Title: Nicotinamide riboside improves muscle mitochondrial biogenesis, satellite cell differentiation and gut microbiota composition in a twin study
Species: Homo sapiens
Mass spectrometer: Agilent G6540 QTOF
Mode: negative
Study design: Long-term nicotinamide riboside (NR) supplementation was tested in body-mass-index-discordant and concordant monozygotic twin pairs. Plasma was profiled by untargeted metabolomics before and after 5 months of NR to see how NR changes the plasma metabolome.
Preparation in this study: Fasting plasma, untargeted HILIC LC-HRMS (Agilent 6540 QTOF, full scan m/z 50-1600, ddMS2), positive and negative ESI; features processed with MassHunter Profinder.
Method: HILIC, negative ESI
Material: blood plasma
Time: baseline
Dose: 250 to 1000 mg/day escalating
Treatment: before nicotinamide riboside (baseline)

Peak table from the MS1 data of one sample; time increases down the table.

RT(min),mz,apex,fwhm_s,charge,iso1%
2.26,666.995,1.3e3,20,-,-
2.26,288.991,1.3e3,12,-,-
2.26,973.006,1.1e3,51,-,-
2.27,480.994,1.5e3,46,-,-
2.27,508.992,1.5e3,48,-,-
2.27,452.991,1.5e3,14,-,-
2.27,378.995,1.4e3,39,-,-
2.27,256.990,1.3e3,5,-,-
2.27,779.000,1.3e3,42,-,-
2.27,753.001,1.1e3,45,-,-
2.27,478.990,1.1e3,5,-,-
2.27,248.963,1.1e3,10,-,-
2.28,482.994,1.6e3,51,-,-
2.28,382.997,1.6e3,61,-,-
2.28,316.991,1.4e3,18,-,-
2.28,92.007,1.2e3,9,-,-
2.28,575.001,1.1e3,6,-,-
2.29,661.000,1.3e3,6,-,-
2.29,280.989,1.2e3,10,-,-
2.29,346.995,1.2e3,2,-,-
2.30,314.992,1.6e3,10,-,-
2.30,464.302,1.6e3,4,-,-
2.30,490.991,1.6e3,6,-,-
2.30,502.995,1.6e3,56,-,-
2.30,484.992,1.4e3,10,-,-
2.30,620.998,1.3e3,7,-,-
2.30,304.992,1.2e3,6,-,-
2.30,274.989,1.1e3,9,-,-
2.30,849.004,1.0e3,8,-,-
2.31,586.998,1.5e3,39,-,-
2.31,398.995,1.3e3,62,-,-
2.32,344.986,1.7e3,18,-,-
2.32,348.994,1.6e3,10,-,-
2.32,258.997,1.5e3,14,-,-
2.32,682.998,1.4e3,29,-,-
2.32,612.999,1.4e3,27,-,-
2.32,432.998,1.3e3,5,-,-
2.32,606.997,1.3e3,77,-,-
2.32,292.988,1.2e3,17,-,-
2.32,460.998,1.1e3,4,-,-
2.33,456.993,1.7e3,46,-,-
2.33,560.999,1.4e3,17,-,-
2.33,710.999,1.2e3,12,-,-
2.33,642.995,1.2e3,29,-,-
2.33,709.006,1.1e3,7,-,-
2.33,867.001,1.0e3,44,-,-
2.34,362.988,1.2e3,6,-,-
2.34,733.006,1.1e3,7,-,-
2.34,266.992,1.1e3,16,-,-
2.34,793.002,1.1e3,15,-,-
2.35,458.994,1.6e3,6,-,-
2.35,548.997,1.5e3,78,-,-
2.35,562.993,1.4e3,6,-,-
2.35,627.000,1.0e3,12,-,-
2.35,814.999,1.0e3,26,-,-
2.36,183.014,1.7e3,6,-,-
2.36,580.997,1.5e3,68,-,-
2.36,636.999,1.5e3,67,-,-
2.36,444.991,1.5e3,23,-,-
2.36,344.990,1.4e3,7,-,-
2.36,422.994,1.4e3,3,-,-
2.36,436.996,1.3e3,8,-,-
2.36,717.000,1.2e3,37,-,-
2.36,334.988,1.2e3,7,-,-
2.36,442.998,1.1e3,6,-,-
2.37,572.994,1.6e3,62,-,-
2.37,330.988,1.1e3,5,-,-
2.37,754.999,1.1e3,24,-,-
2.37,735.000,1.1e3,24,-,-
2.38,777.003,1.1e3,46,-,-
2.38,316.987,1.1e3,6,-,-
2.38,712.998,1.0e3,7,-,-
2.39,701.005,1.4e3,9,-,-
2.39,474.990,1.3e3,7,-,-
2.39,739.005,1.3e3,5,-,-
2.39,687.001,1.2e3,48,-,-
2.40,306.993,1.4e3,21,-,-
2.40,530.997,1.2e3,9,-,-
2.40,320.995,1.2e3,14,-,-
2.40,576.996,1.2e3,10,-,-
2.40,787.003,1.1e3,24,-,-
2.41,372.999,1.3e3,5,-,-
2.41,653.004,1.3e3,4,1,40
2.41,725.001,1.2e3,54,-,-
2.42,368.989,1.7e3,12,-,-
2.42,432.992,1.4e3,15,-,-
2.42,690.994,1.3e3,12,-,-
2.42,424.988,1.3e3,5,-,-
2.42,646.995,1.3e3,16,-,-
2.42,328.997,1.2e3,4,-,-
2.45,384.989,1.3e3,3,-,-
2.45,688.996,1.1e3,29,-,-
2.46,368.992,1.7e3,9,-,-
2.46,468.996,1.5e3,12,-,-
2.46,466.995,1.5e3,77,-,-
2.46,486.994,1.4e3,27,-,-
2.46,517.000,1.2e3,4,-,-
2.46,364.998,1.2e3,4,-,-
2.47,490.995,1.7e3,53,-,-
2.47,533.000,1.4e3,4,-,-
2.47,719.000,1.2e3,46,-,-
2.47,426.985,1.2e3,7,-,-
2.47,683.006,1.1e3,7,-,-
2.48,336.991,1.8e3,10,-,-
2.48,462.997,1.7e3,23,-,-
2.48,544.995,1.5e3,26,-,-
2.48,284.996,1.5e3,4,-,-
2.48,354.994,1.4e3,15,-,-
2.48,608.998,1.4e3,26,-,-
2.48,640.999,1.4e3,24,1,43
2.48,713.001,1.2e3,40,-,-
2.48,738.998,1.0e3,40,-,-
2.49,452.997,1.7e3,21,-,-
2.49,484.994,1.6e3,43,-,-
2.49,414.998,1.6e3,7,-,-
2.49,402.993,1.6e3,53,-,-
2.49,543.001,1.5e3,7,-,-
2.49,372.994,1.5e3,27,-,-
2.49,292.988,1.4e3,13,-,-
2.49,280.989,1.3e3,5,-,-
2.49,514.997,1.3e3,12,-,-
2.49,524.996,1.3e3,72,-,-
2.49,839.006,1.1e3,19,-,-
2.49,240.994,1.1e3,8,-,-
2.49,278.989,1.1e3,36,-,-
2.49,328.989,1.0e3,4,-,-
2.49,909.005,1.0e3,10,-,-
2.50,394.989,1.7e3,103,-,-
2.50,400.992,1.7e3,21,-,-
2.50,504.997,1.7e3,29,-,-
2.50,332.997,1.5e3,46,-,-
2.50,404.998,1.4e3,23,-,-
2.50,556.995,1.4e3,33,-,-
2.50,460.995,1.4e3,45,-,-
2.50,676.999,1.4e3,44,-,-
2.50,380.993,1.3e3,23,-,-
2.50,616.992,1.3e3,5,-,-
2.50,352.991,1.3e3,23,-,-
2.50,286.986,1.3e3,29,-,-
2.50,716.998,1.3e3,41,-,-
2.50,729.001,1.3e3,87,-,-
2.50,228.991,1.2e3,23,-,-
2.50,270.985,1.2e3,4,-,-
2.50,256.991,1.2e3,6,-,-
2.50,252.988,1.1e3,14,-,-
2.50,673.000,1.1e3,9,-,-
2.50,694.993,1.1e3,4,-,-
2.50,701.004,1.1e3,11,-,-
2.50,821.004,1.1e3,98,-,-
2.51,436.996,1.6e3,14,-,-
2.51,694.998,1.6e3,33,-,-
2.51,534.995,1.6e3,44,-,-
2.51,536.997,1.5e3,41,-,-
2.51,360.995,1.5e3,6,-,-
2.51,619.004,1.5e3,10,-,-
2.51,494.991,1.5e3,10,-,-
2.51,563.000,1.5e3,13,-,-
2.51,474.995,1.4e3,33,-,-
2.51,262.993,1.4e3,29,-,-
2.51,590.995,1.4e3,43,-,-
2.51,598.998,1.4e3,26,-,-
2.51,530.994,1.3e3,5,-,-
2.51,348.995,1.3e3,10,-,-
2.51,304.994,1.3e3,18,-,-
2.51,749.000,1.3e3,35,-,-
2.51,711.002,1.3e3,22,-,-
2.51,274.993,1.2e3,8,-,-
2.51,658.998,1.2e3,34,-,-
2.51,528.995,1.2e3,14,-,-
2.51,612.996,1.2e3,8,-,-
2.51,644.999,1.2e3,17,-,-
2.51,410.992,1.2e3,31,-,-
2.51,709.000,1.2e3,56,-,-
2.51,342.993,1.2e3,6,-,-
2.51,759.001,1.1e3,62,-,-
2.51,771.006,1.1e3,7,-,-
2.51,132.868,1.1e3,14,-,-
2.51,185.031,1.0e3,10,-,-
2.52,386.990,1.7e3,20,-,-
2.52,406.993,1.7e3,42,-,-
2.52,454.997,1.7e3,39,-,-
2.52,458.991,1.7e3,16,-,-
2.52,885.548,1.6e3,5,1,53
2.52,574.997,1.5e3,23,-,-
2.52,438.995,1.5e3,12,-,-
2.52,597.001,1.5e3,17,-,-
2.52,362.990,1.4e3,9,-,-
2.52,424.991,1.3e3,46,-,-
2.52,674.998,1.3e3,57,-,-
2.52,570.993,1.3e3,42,-,-
2.52,795.002,1.3e3,96,-,-
2.52,670.998,1.3e3,45,-,-
2.52,647.003,1.2e3,8,-,-
2.52,698.996,1.2e3,14,-,-
2.52,755.002,1.2e3,33,-,-
2.52,825.003,1.2e3,61,-,-
2.52,230.988,1.2e3,34,-,-
2.52,783.001,1.1e3,93,-,-
2.52,811.001,1.1e3,48,-,-
2.52,722.999,1.1e3,64,-,-
